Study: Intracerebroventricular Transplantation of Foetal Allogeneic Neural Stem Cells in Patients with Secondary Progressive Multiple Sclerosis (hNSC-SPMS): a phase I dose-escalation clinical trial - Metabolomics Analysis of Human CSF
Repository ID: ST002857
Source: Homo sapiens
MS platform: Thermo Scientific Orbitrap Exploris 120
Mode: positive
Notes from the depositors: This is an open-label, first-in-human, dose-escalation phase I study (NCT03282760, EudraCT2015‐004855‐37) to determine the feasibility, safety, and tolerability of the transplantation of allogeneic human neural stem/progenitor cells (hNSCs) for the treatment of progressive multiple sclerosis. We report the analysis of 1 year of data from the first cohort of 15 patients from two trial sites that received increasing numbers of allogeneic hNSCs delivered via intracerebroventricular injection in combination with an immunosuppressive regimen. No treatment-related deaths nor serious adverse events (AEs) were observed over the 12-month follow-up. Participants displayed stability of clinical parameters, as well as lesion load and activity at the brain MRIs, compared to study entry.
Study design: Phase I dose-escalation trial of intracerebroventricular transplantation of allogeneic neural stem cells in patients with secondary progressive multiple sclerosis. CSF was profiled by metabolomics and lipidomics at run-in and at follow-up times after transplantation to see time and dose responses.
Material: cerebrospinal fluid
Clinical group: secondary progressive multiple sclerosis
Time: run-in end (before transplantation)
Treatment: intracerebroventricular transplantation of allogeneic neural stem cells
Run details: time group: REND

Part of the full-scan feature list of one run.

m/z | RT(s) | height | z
78.500 | 1 | 6.0e4 | -
89.008 | 2 | 4.9e5 | -
288.892 | 2 | 7.0e4 | -
112.520 | 2 | 9.0e4 | -
143.963 | 2 | 5.5e4 | -
90.007 | 3 | 5.3e5 | -
109.522 | 3 | 2.0e5 | -
149.988 | 3 | 1.0e5 | -
306.895 | 3 | 7.8e4 | -
98.503 | 3 | 7.1e4 | -
125.536 | 3 | 6.9e4 | -
193.989 | 3 | 6.2e4 | -
282.883 | 3 | 5.9e4 | -
110.542 | 3 | 4.5e4 | -
148.953 | 3 | 4.5e4 | -
143.959 | 3 | 2.0e5 | -
113.030 | 3 | 8.5e4 | -
249.593 | 3 | 6.9e4 | -
103.509 | 3 | 6.8e4 | -
296.538 | 3 | 6.5e4 | -
196.994 | 3 | 5.1e4 | -
171.101 | 3 | 5.0e4 | -
328.915 | 3 | 2.4e5 | -
119.029 | 3 | 1.9e5 | -
203.086 | 3 | 1.9e5 | -
161.969 | 3 | 1.6e5 | -
285.894 | 3 | 1.6e5 | -
116.524 | 3 | 1.3e5 | -
333.047 | 3 | 9.5e4 | -
259.029 | 3 | 7.8e4 | -
115.017 | 3 | 6.0e4 | -
77.500 | 3 | 4.6e4 | -
126.972 | 3 | 4.9e5 | -
138.480 | 3 | 2.1e5 | -
87.506 | 3 | 1.2e5 | -
120.526 | 3 | 1.1e5 | -
181.996 | 3 | 9.1e4 | -
151.075 | 3 | 7.6e4 | -
138.980 | 3 | 6.9e4 | -
160.006 | 3 | 5.4e4 | -
173.996 | 4 | 6.4e4 | -
303.904 | 4 | 5.7e4 | -
69.994 | 4 | 5.3e4 | -
132.975 | 4 | 5.0e4 | -
359.029 | 4 | 4.5e4 | -
69.495 | 4 | 4.5e4 | -
305.899 | 4 | 3.5e5 | -
114.526 | 4 | 8.6e4 | -
92.014 | 4 | 6.2e4 | -
163.984 | 4 | 6.1e4 | -
127.972 | 4 | 4.7e4 | -
115.964 | 4 | 3.5e5 | -
167.999 | 4 | 3.2e5 | -
286.892 | 4 | 1.0e5 | -
109.524 | 4 | 6.7e4 | -
72.937 | 4 | 5.8e4 | -
297.037 | 4 | 5.0e4 | -
318.792 | 4 | 5.0e4 | -
138.995 | 4 | 4.5e4 | -
203.081 | 5 | 1.4e5 | -
101.012 | 5 | 1.4e5 | -
78.500 | 5 | 1.2e5 | -
179.493 | 5 | 7.4e4 | -
246.862 | 5 | 7.4e4 | -
69.070 | 5 | 5.1e4 | -
457.171 | 5 | 4.7e4 | -
172.018 | 5 | 4.5e4 | -
264.873 | 5 | 1.2e5 | -
125.964 | 5 | 7.4e4 | -
201.973 | 5 | 7.3e4 | -
191.001 | 5 | 6.2e4 | -
183.982 | 5 | 6.0e4 | -
390.112 | 5 | 5.7e4 | -
159.962 | 5 | 5.1e4 | -
143.959 | 5 | 2.1e5 | -
239.201 | 5 | 5.3e4 | -
115.964 | 5 | 3.2e5 | -
113.029 | 5 | 6.0e4 | -
109.101 | 5 | 5.9e4 | -
226.954 | 5 | 5.3e4 | -
503.158 | 5 | 4.9e4 | -
243.159 | 5 | 4.6e4 | -
156.102 | 5 | 4.5e4 | -
611.169 | 6 | 4.6e4 | -
180.990 | 6 | 3.8e5 | -
101.012 | 6 | 1.2e5 | -
120.027 | 6 | 5.5e4 | -
373.104 | 6 | 5.1e4 | -
181.996 | 7 | 7.3e4 | -
311.222 | 7 | 5.1e4 | -
141.015 | 7 | 4.9e4 | -
87.506 | 7 | 6.5e4 | -
119.029 | 7 | 1.2e5 | -
263.237 | 7 | 6.5e4 | -
98.521 | 7 | 5.1e4 | -
129.066 | 7 | 4.9e4 | -
485.812 | 7 | 4.9e4 | -
741.196 | 7 | 4.5e4 | -
77.500 | 8 | 4.8e4 | -
68.993 | 8 | 6.9e5 | -
113.029 | 8 | 8.5e4 | -
294.863 | 8 | 4.7e4 | -
79.498 | 9 | 5.8e4 | -
112.520 | 9 | 9.2e4 | -
181.996 | 9 | 7.1e4 | -
467.801 | 9 | 5.3e4 | -
104.071 | 9 | 4.5e4 | -
448.117 | 9 | 5.7e4 | -
119.029 | 10 | 1.1e5 | -
87.506 | 10 | 7.9e4 | -
92.504 | 10 | 5.6e4 | -
101.012 | 10 | 1.4e5 | -
118.050 | 10 | 6.4e4 | -
78.500 | 10 | 5.2e4 | -
342.308 | 10 | 4.9e4 | -
98.016 | 11 | 9.9e4 | -
119.029 | 11 | 1.1e5 | -
120.027 | 12 | 5.5e4 | -
77.500 | 12 | 4.9e4 | -
115.017 | 12 | 4.6e4 | -
95.086 | 12 | 4.8e4 | -
115.964 | 12 | 2.9e5 | -
109.524 | 12 | 4.6e4 | -
143.959 | 13 | 1.7e5 | -
101.012 | 13 | 1.3e5 | -
79.997 | 13 | 5.3e4 | -
113.029 | 14 | 6.8e4 | -
98.016 | 14 | 7.9e4 | -
596.138 | 14 | 6.6e4 | -
171.101 | 14 | 4.6e4 | -
275.889 | 15 | 6.9e4 | -
292.376 | 15 | 6.0e4 | -
87.505 | 15 | 5.3e4 | -
311.222 | 15 | 4.7e4 | -
101.012 | 16 | 1.0e5 | -
112.520 | 16 | 1.0e5 | -
71.029 | 16 | 5.8e4 | -
119.029 | 16 | 1.1e5 | -
78.500 | 16 | 6.3e4 | -
113.030 | 16 | 6.2e4 | -
183.102 | 16 | 4.9e4 | -
83.061 | 17 | 5.1e4 | -
118.086 | 17 | 8.0e5 | -
114.972 | 17 | 1.6e5 | -
143.959 | 17 | 1.5e5 | -
114.092 | 17 | 4.6e4 | -
115.964 | 18 | 2.9e5 | -
179.493 | 18 | 6.2e4 | -
119.029 | 18 | 1.3e5 | -
87.505 | 18 | 5.4e4 | -
149.956 | 19 | 1.3e5 | -
266.884 | 19 | 5.0e4 | -
741.196 | 19 | 5.2e4 | -
303.884 | 19 | 1.0e5 | -
215.128 | 19 | 4.5e4 | -
373.105 | 20 | 5.5e4 | -
294.863 | 20 | 5.0e4 | -
656.227 | 20 | 4.8e4 | -
83.060 | 20 | 4.7e4 | -
101.012 | 20 | 1.2e5 | -
113.030 | 20 | 6.7e4 | -
181.996 | 20 | 5.5e4 | -
255.376 | 20 | 5.2e4 | -
100.112 | 20 | 4.5e4 | -
107.020 | 20 | 1.7e5 | -
115.050 | 20 | 4.9e4 | -
156.066 | 21 | 5.2e4 | -
87.092 | 21 | 4.5e4 | -
98.016 | 22 | 9.7e4 | -
160.006 | 22 | 4.7e4 | -
86.506 | 22 | 5.2e4 | -
101.012 | 23 | 1.1e5 | -
112.520 | 23 | 8.0e4 | -
110.542 | 23 | 4.9e4 | -
114.017 | 23 | 5.0e4 | -
95.086 | 23 | 4.7e4 | -
78.500 | 23 | 4.6e4 | -
169.122 | 24 | 5.3e4 | -
90.507 | 24 | 6.6e5 | -
98.016 | 25 | 8.9e4 | -
143.070 | 25 | 5.2e4 | -
143.959 | 25 | 1.2e5 | -
298.246 | 25 | 4.6e4 | -
112.520 | 25 | 7.7e4 | -
159.962 | 25 | 5.7e4 | -
311.222 | 26 | 4.7e4 | -
113.035 | 26 | 4.6e4 | -
148.953 | 26 | 4.6e4 | -
68.993 | 26 | 5.2e5 | -
119.029 | 26 | 9.6e4 | -
102.128 | 27 | 5.4e4 | -
187.959 | 27 | 5.2e4 | -
353.266 | 27 | 4.5e4 | -
115.076 | 28 | 4.8e4 | -
90.507 | 28 | 6.6e5 | -
285.206 | 28 | 4.8e4 | -
101.012 | 29 | 9.4e4 | -
98.016 | 29 | 7.9e4 | -
110.542 | 29 | 5.2e4 | -
333.291 | 29 | 4.8e4 | -
